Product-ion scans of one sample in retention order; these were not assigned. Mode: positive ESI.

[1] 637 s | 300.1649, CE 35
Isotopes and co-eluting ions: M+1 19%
strong (>30%): 70.9672 91.9361 157.0202 179.2273 186.0549 254.2021

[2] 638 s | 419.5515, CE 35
strong (>30%): 79.0978 93.0539 144.9036 251.0452 252.8243 254.3156 271.1495 315.8483 340.0487 358.1472 363.1729

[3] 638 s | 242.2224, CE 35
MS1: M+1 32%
strong (>30%): 180.1747 226.1803 242.2225
medium (5-30%): 76.0418 132.9304 170.9759 172.9725 177.9780 195.9713 195.9891 196.0124 218.9869 219.0283

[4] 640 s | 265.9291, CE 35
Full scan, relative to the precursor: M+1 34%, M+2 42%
strong (>30%): 57.0344 60.0815 62.8844 69.0342 71.9062 112.0518 133.0496 202.1141 208.9824 230.9379 249.1960

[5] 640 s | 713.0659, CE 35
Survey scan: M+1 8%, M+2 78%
strong (>30%): 88.0641 177.0435 179.0405 283.0496 285.0468 287.0437 338.0500 340.0472
medium (5-30%): 71.0377 90.0612 181.0378 232.0440 289.0411 336.0531 342.0446 393.0504
weak (<5%): 105.0905 124.0403 131.0692 191.8387 197.7853 230.0470 329.0663 339.0484 391.0526 446.0547

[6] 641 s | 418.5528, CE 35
strong (>30%): 53.0714 177.0444 221.8833 288.2445 332.0709 338.0488 374.9643

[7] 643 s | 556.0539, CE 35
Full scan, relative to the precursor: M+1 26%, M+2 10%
strong (>30%): 67.0654 179.0408 181.0380 182.0617 254.0219

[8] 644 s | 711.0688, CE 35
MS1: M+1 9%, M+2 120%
strong (>30%): 88.0641 177.0434 179.0405 283.0497 285.0467 336.0528 338.0498
medium (5-30%): 71.0378 90.0611 181.0377 230.0469 232.0435 287.0437 340.0473 391.0526
weak (<5%): 62.0094 73.0347 97.9911 105.0903 143.9104 194.0699 224.7722 270.0399 446.0540 478.0737 540.6525 562.1163 665.1363

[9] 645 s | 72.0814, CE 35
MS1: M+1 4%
strong (>30%): 72.0815
medium (5-30%): 55.0550
weak (<5%): 56.0502 57.0581

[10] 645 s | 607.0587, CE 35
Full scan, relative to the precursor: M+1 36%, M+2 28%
strong (>30%): 88.0641 90.0610 177.0432 179.0404 285.0461 287.0436 338.0499 340.0468
medium (5-30%): 50.9995 57.0513 62.0004 71.0377 176.9352 181.0375 221.1617 338.3982 342.0434 479.8497

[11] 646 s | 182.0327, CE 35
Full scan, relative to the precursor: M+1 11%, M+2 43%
strong (>30%): 117.9906 136.0010
medium (5-30%): 58.9541 99.9802 141.0064 159.0169
weak (<5%): 99.9710 154.0100 182.0327

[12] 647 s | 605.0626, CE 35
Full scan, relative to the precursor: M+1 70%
strong (>30%): 177.0435 179.0404 213.8335 285.0472 338.0499
medium (5-30%): 70.0908 76.0320 86.9422 88.0640 90.0611 132.9221 213.8207 283.0499 287.0437 336.0522 340.0470 346.8949 380.4632 494.0691 563.3246 581.8151

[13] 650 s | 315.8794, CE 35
strong (>30%): 53.8644 60.1610 61.5762 69.2484 72.2047 79.1667 81.6602 93.1137 96.5755 125.2730 127.1073 154.5195 220.6507 220.6628

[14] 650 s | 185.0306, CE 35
strong (>30%): 119.9879 120.9882 137.9983 138.9986
medium (5-30%): 61.9518 95.0495 102.9781 143.0032 144.0046 161.0143 162.0152 185.0304
weak (<5%): 96.9720 152.0280 157.0039

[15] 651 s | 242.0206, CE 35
strong (>30%): 172.9729 177.9784 180.0327 180.1745 195.9710 195.9885 226.1803
medium (5-30%): 126.1107 151.9846 152.9652 154.9628 162.1122 170.9757 172.1160 183.8341 200.9954 213.9989 226.8784

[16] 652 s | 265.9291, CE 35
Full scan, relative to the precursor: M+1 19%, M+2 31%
strong (>30%): 53.9996 66.9058 67.0264 75.9322 127.9175

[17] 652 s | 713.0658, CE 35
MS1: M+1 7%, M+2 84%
strong (>30%): 88.0641 177.0434 179.0404 283.0492 285.0467 287.0437 338.0497 340.0469
medium (5-30%): 71.0376 73.0347 90.0611 181.0375 232.0434 336.0528 342.0438 393.0500
weak (<5%): 50.9826 105.0905 128.9936 161.1431 194.0701 230.0465 262.8784 284.7715 289.0393 344.7661 391.0516

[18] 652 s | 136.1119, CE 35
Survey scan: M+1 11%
strong (>30%): 136.1120
weak (<5%): 121.0887

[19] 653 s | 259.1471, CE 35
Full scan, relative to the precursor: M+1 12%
strong (>30%): 54.0186 189.9424 194.9477 212.9581 213.9547 235.9678
medium (5-30%): 61.9376 76.9076 79.0344 86.0458 96.0669 151.1282

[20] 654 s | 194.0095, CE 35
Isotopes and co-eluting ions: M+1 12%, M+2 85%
strong (>30%): 72.0814 135.0442
medium (5-30%): 50.9839 58.0659 71.0736 72.8869 104.9871 113.9364 123.0113 151.0448

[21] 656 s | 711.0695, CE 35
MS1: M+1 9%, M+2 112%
strong (>30%): 88.0641 177.0435 179.0405 283.0497 285.0466 336.0529 338.0499 340.0469
medium (5-30%): 71.0378 90.0611 181.0373 287.0440
weak (<5%): 71.0156 73.0346 105.0905 124.0405 128.0818 137.9608 177.0020 207.2253 232.0432 244.1261 250.1155 391.0545 475.2625

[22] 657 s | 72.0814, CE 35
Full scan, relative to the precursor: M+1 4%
strong (>30%): 72.0814
medium (5-30%): 55.0550
weak (<5%): 53.0393 57.0580

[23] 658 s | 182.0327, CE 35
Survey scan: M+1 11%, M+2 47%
strong (>30%): 117.9906 136.0010
medium (5-30%): 58.9541 99.9710 99.9803 141.0064 159.0170
weak (<5%): 154.0104 177.0267 182.0328

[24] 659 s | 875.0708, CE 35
strong (>30%): 219.1668 338.0505 627.0524 652.7083
medium (5-30%): 70.9156 70.9958 75.9669 121.0013 127.0654 216.1113 219.0941 379.1065

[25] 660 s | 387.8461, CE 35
strong (>30%): 55.9647 101.9740 114.0279 143.1894 233.1599 247.8993 257.3181 289.9719 304.9520 359.8295 366.1488

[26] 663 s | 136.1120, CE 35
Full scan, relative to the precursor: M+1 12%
strong (>30%): 136.1121
weak (<5%): 121.0888

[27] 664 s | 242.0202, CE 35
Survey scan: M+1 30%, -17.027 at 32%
strong (>30%): 154.9625 172.9728 177.9778 180.0327 195.9883 213.9985
medium (5-30%): 62.0886 78.9900 79.0981 162.1125 170.9758 172.1159 180.1749 183.1346 195.9710 200.9948 212.9968 218.9871 219.0043 221.0626 226.1799 237.0148

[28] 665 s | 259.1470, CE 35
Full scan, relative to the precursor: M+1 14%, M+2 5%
strong (>30%): 212.9520 235.9687
medium (5-30%): 184.0841 189.9425 194.9480 211.9568 212.9762 213.9543 217.1580 230.9631 235.9349 235.9907 244.1049
weak (<5%): 58.0888 59.9711 60.9795 64.0165 91.0072 104.8872 105.1108 132.0087 157.1003 188.9420 190.9386 213.0873

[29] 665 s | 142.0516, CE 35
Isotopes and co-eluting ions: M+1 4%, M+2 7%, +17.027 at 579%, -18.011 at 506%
strong (>30%): 118.9913 137.0016
medium (5-30%): 58.9541 59.9549 117.9907 136.0008 137.9981
weak (<5%): 61.8972 91.9051 96.0530 101.0254 119.0357 119.9878 128.0830

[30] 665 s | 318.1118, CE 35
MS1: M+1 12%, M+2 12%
strong (>30%): 248.0437 290.0903 295.0957 313.1064
medium (5-30%): 219.0173 230.0332 254.0332 268.0490 270.0645 272.0436 272.0792 286.0595 288.0746 318.1115
weak (<5%): 66.9312 96.1055 128.0557 146.0659 201.0071 203.7880 216.0181 224.8046 248.9290 261.0260 271.9449 271.9622 293.0804 307.9212

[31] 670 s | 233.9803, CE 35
strong (>30%): 188.0376 192.9540 210.9643 211.0535
medium (5-30%): 57.0706 58.0658 144.9930 147.1815 157.1491 174.1750 178.1227 180.9979 193.0428 222.2084 226.8641 228.9744 233.9802

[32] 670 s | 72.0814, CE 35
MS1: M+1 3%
strong (>30%): 72.0814
medium (5-30%): 55.0550 57.0581

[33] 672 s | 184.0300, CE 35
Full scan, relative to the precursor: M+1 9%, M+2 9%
strong (>30%): 119.9879 137.9980 156.0078 161.0139
medium (5-30%): 119.0191 136.9963 143.0037 155.0068 161.0294 161.0408 179.0238 184.0300
weak (<5%): 60.9512 96.0813 98.0968 101.9773 111.0557 113.1075 117.0512 118.0351 135.0616 136.0457 137.9711 143.0190 143.0301 155.9817 178.0227 179.0513

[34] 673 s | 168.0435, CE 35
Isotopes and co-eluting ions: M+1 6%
strong (>30%): 102.0223 120.0326 122.0118 145.0095 145.0277 163.0382
medium (5-30%): 84.0118 121.9936 125.0377 140.0040 140.0222 143.0485 163.0200 168.0437
weak (<5%): 78.0225 79.0447 100.0251 104.0015 119.0357 124.1220 151.1231

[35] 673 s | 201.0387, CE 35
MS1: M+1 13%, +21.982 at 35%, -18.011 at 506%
strong (>30%): 136.9587 136.9962 154.9622 154.9693 155.0071 160.0125 172.9726 177.9779 178.0225 195.9882
medium (5-30%): 53.9351 71.9547 118.9483 167.8186 172.9802 177.9858 178.0035 196.0124 201.0382

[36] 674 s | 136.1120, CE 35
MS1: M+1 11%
strong (>30%): 136.1120
weak (<5%): 121.0886

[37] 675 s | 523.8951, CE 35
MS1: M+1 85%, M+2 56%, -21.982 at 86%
strong (>30%): 272.9612
medium (5-30%): 82.0659 166.1630 207.9880 295.1257 298.9404 307.2081 352.3400 379.1366 476.6613

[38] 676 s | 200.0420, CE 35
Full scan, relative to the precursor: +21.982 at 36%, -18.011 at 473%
strong (>30%): 76.9285 135.9999 154.0104 159.0157 177.0264 194.9871
medium (5-30%): 57.0706 63.0351 63.9500 69.9008 134.9632 134.9996 135.9701 141.9507 149.0371 150.9765 152.9150 152.9741 153.0093 153.9658 153.9754 170.9846 171.9762 176.9815 181.9927 185.0919 187.9162 200.0425

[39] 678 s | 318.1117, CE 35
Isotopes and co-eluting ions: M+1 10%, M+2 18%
strong (>30%): 248.0436 290.0904 295.0959 313.1064
medium (5-30%): 201.0065 219.0172 230.0332 254.0332 268.0486 270.0641 272.0435 272.0797 286.0597 288.0752 318.1118
weak (<5%): 128.0558 146.0662 226.8751 234.0284 236.0215 253.0495 271.0612 277.0499 277.0851 292.9203 293.0795 294.9243 294.9456

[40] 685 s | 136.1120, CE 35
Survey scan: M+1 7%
strong (>30%): 136.1121
weak (<5%): 121.0887

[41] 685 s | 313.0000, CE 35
strong (>30%): 91.0548 134.9990 153.0095 158.0146 176.0254
medium (5-30%): 78.9346 144.1407 149.0232 167.8863 181.0311 199.0414 203.9135 220.1263 220.1385 238.2064 289.9271 304.9155 309.3536

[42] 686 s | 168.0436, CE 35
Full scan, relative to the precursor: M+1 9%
strong (>30%): 102.0223 120.0326 122.0118 145.0277 163.0200 163.0381
medium (5-30%): 84.0120 121.9936 125.0381 140.0042 140.0222 143.0486 145.0094 168.0436
weak (<5%): 72.8962 78.0226 95.0609 96.0330 100.0250 101.0256 104.0016 118.0350 127.0174 151.1231 154.9945

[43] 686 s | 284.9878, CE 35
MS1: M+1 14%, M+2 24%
strong (>30%): 62.0138 95.9480 100.0919 132.9661 150.0038 150.9764 167.0774 173.9923 197.0918 199.9871 236.7997 245.1137 261.9940

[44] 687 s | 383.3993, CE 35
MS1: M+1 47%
strong (>30%): 77.0150 93.8694 193.1336 248.9474 266.9574 308.9366 379.6678
medium (5-30%): 52.8982 325.3308

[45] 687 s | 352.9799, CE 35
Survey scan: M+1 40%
strong (>30%): 192.9895 210.9997 214.8502 216.0055 234.0161
medium (5-30%): 82.0975 171.8412 214.8378 219.2377 239.0209 301.9962 313.9227

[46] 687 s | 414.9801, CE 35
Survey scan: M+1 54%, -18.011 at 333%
strong (>30%): 62.0450 119.0857 210.9646 248.1911 251.9804 254.9751 274.9590 334.8474
medium (5-30%): 61.0173 139.0936

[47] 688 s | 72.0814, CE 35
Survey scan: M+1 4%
strong (>30%): 72.0815
medium (5-30%): 55.0550 57.0581
weak (<5%): 56.0503

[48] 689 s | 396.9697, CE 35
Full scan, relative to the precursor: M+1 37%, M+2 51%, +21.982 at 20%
strong (>30%): 192.9893 216.0056 217.1984 234.0163 239.0212
medium (5-30%): 56.9506 100.0441 131.8314 174.1957 210.9992 265.7390 379.4176

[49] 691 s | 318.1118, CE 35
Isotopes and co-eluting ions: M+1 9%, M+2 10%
strong (>30%): 248.0436 290.0902 295.0957 313.1063
medium (5-30%): 201.0066 218.0150 219.0172 230.0328 254.0330 268.0484 270.0639 272.0436 272.0795 288.0749 294.9241 318.1115
weak (<5%): 128.0556 146.0661 148.0820 216.0167 234.0276 254.0692 272.9433 277.0842 286.0586 290.9533 293.0809 312.9352

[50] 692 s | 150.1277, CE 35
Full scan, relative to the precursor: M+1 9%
strong (>30%): 150.1277
weak (<5%): 135.1045

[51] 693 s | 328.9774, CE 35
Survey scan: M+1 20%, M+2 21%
strong (>30%): 63.9623 148.0396 161.1614 221.9707 221.9807 276.2324 276.9460 293.2588 302.9250

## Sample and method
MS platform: Q Exactive
Sample: method: HILIC positive mode DDA; material: marine particulate matter on filter; setting: Puget Sound seawater, 8 m depth, summer; treatment: unamended control (no labelled homarine); latitude and longitude as deposited: 48.15 N, 123.01 W; time: 0 hours
Dataset: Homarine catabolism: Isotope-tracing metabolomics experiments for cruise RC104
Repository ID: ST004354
